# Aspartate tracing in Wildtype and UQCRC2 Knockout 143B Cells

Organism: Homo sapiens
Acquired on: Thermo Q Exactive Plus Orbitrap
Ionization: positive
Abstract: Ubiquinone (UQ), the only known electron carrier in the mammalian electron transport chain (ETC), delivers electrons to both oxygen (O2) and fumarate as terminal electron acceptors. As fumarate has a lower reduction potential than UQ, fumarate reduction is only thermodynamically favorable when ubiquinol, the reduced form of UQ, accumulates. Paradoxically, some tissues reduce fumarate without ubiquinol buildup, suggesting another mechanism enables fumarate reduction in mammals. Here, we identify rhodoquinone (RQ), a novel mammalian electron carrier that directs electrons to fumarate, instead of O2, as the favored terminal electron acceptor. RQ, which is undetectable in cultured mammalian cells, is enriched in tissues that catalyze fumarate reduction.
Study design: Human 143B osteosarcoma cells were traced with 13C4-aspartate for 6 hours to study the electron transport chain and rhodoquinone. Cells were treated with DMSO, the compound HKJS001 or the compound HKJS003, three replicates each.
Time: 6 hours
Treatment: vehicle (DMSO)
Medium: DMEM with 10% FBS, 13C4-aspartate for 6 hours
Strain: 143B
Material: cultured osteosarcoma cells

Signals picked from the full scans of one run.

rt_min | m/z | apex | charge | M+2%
15.33 | 211.096 | 3.1e4 | - | -
15.35 | 157.079 | 3.8e5 | - | -
15.35 | 221.117 | 4.3e4 | - | -
15.35 | 90.080 | 2.9e4 | - | -
15.35 | 164.070 | 2.9e4 | - | -
15.35 | 288.253 | 2.5e4 | - | -
15.37 | 171.100 | 5.0e4 | - | -
15.37 | 294.206 | 2.5e4 | - | -
15.40 | 162.091 | 4.6e4 | - | -
15.40 | 311.944 | 3.2e4 | - | -
15.42 | 88.073 | 1.2e5 | - | -
15.42 | 74.095 | 1.2e5 | - | -
15.42 | 171.101 | 6.2e4 | - | -
15.42 | 123.051 | 4.6e4 | - | -
15.42 | 212.108 | 4.2e4 | - | -
15.45 | 141.983 | 3.8e4 | - | -
15.45 | 274.057 | 3.3e4 | - | -
15.47 | 364.226 | 3.7e4 | - | -
15.47 | 182.154 | 2.4e4 | - | -
15.50 | 216.123 | 3.6e4 | - | -
15.50 | 164.115 | 3.4e4 | - | -
15.50 | 221.931 | 3.0e4 | - | -
15.50 | 101.071 | 2.7e4 | - | -
15.50 | 89.025 | 2.6e4 | - | -
15.52 | 137.025 | 3.6e4 | - | -
15.52 | 342.300 | 3.6e4 | - | -
15.54 | 123.117 | 4.1e4 | - | -
15.57 | 214.159 | 3.8e4 | - | -
15.57 | 274.216 | 2.8e4 | - | -
15.59 | 124.041 | 1.6e5 | - | -
15.59 | 238.167 | 3.4e4 | - | -
15.59 | 268.175 | 3.0e4 | - | -
15.62 | 316.284 | 4.3e4 | - | -
15.62 | 198.128 | 4.2e4 | - | -
15.62 | 444.404 | 3.8e4 | - | -
15.62 | 264.195 | 3.2e4 | - | -
15.62 | 115.076 | 3.1e4 | - | -
15.62 | 173.156 | 2.9e4 | - | -
15.62 | 151.035 | 2.6e4 | - | -
15.64 | 127.112 | 4.8e4 | - | -
15.64 | 207.138 | 4.2e4 | - | -
15.64 | 127.123 | 3.4e4 | - | -
15.64 | 254.159 | 2.7e4 | - | -
15.67 | 156.077 | 4.0e5 | - | -
15.67 | 166.086 | 3.2e5 | - | -
15.67 | 168.069 | 3.1e5 | - | -
15.67 | 114.066 | 2.3e5 | - | -
15.67 | 87.092 | 2.2e5 | - | -
15.67 | 115.087 | 2.1e5 | - | -
15.67 | 204.123 | 2.0e5 | - | -
15.67 | 183.186 | 1.9e5 | - | -
15.67 | 90.055 | 1.8e5 | - | -
15.67 | 132.066 | 1.6e5 | - | -
15.67 | 129.066 | 1.6e5 | - | -
15.67 | 169.133 | 1.5e5 | - | -
15.67 | 212.086 | 1.2e5 | - | -
15.67 | 187.144 | 9.7e4 | - | -
15.67 | 216.123 | 9.1e4 | - | -
15.67 | 309.094 | 8.9e4 | - | -
15.67 | 160.097 | 8.2e4 | - | -
15.67 | 140.070 | 7.1e4 | - | -
15.67 | 344.227 | 6.9e4 | - | -
15.67 | 134.118 | 6.8e4 | - | -
15.67 | 201.123 | 6.8e4 | - | -
15.67 | 141.139 | 6.8e4 | - | -
15.67 | 187.108 | 6.5e4 | - | -
15.67 | 198.149 | 5.7e4 | - | -
15.67 | 160.133 | 5.2e4 | - | -
15.67 | 283.190 | 5.2e4 | - | -
15.67 | 153.102 | 5.0e4 | - | -
15.67 | 210.112 | 4.9e4 | - | -
15.67 | 103.087 | 4.9e4 | - | -
15.67 | 145.097 | 4.8e4 | - | -
15.67 | 282.154 | 4.6e4 | - | -
15.67 | 110.097 | 4.4e4 | - | -
15.67 | 388.253 | 4.3e4 | - | -
15.67 | 178.086 | 4.1e4 | - | -
15.69 | 176.093 | 5.1e4 | - | -
15.71 | 295.226 | 8.0e4 | - | -
15.71 | 269.247 | 3.7e4 | - | -
15.71 | 179.118 | 2.6e4 | - | -
15.81 | 185.153 | 3.3e4 | - | -
15.81 | 202.122 | 3.3e4 | - | -
15.84 | 251.185 | 3.4e4 | - | -
15.86 | 215.154 | 2.7e5 | 1 | -
15.86 | 243.185 | 5.8e4 | - | -
15.86 | 115.131 | 3.8e4 | - | -
15.86 | 126.128 | 3.7e4 | - | -
15.86 | 164.115 | 3.5e4 | - | -
15.86 | 166.046 | 3.5e4 | - | -
15.86 | 173.156 | 3.5e4 | - | -
15.86 | 175.112 | 3.4e4 | - | -
15.86 | 211.096 | 3.0e4 | - | -
15.86 | 181.059 | 2.6e4 | - | -
15.88 | 241.216 | 3.8e4 | - | -
15.88 | 229.143 | 2.6e4 | - | -
15.91 | 173.165 | 3.2e4 | - | -
15.91 | 199.133 | 2.9e4 | - | -
15.93 | 141.138 | 3.8e4 | - | -
15.93 | 162.091 | 3.0e4 | - | -
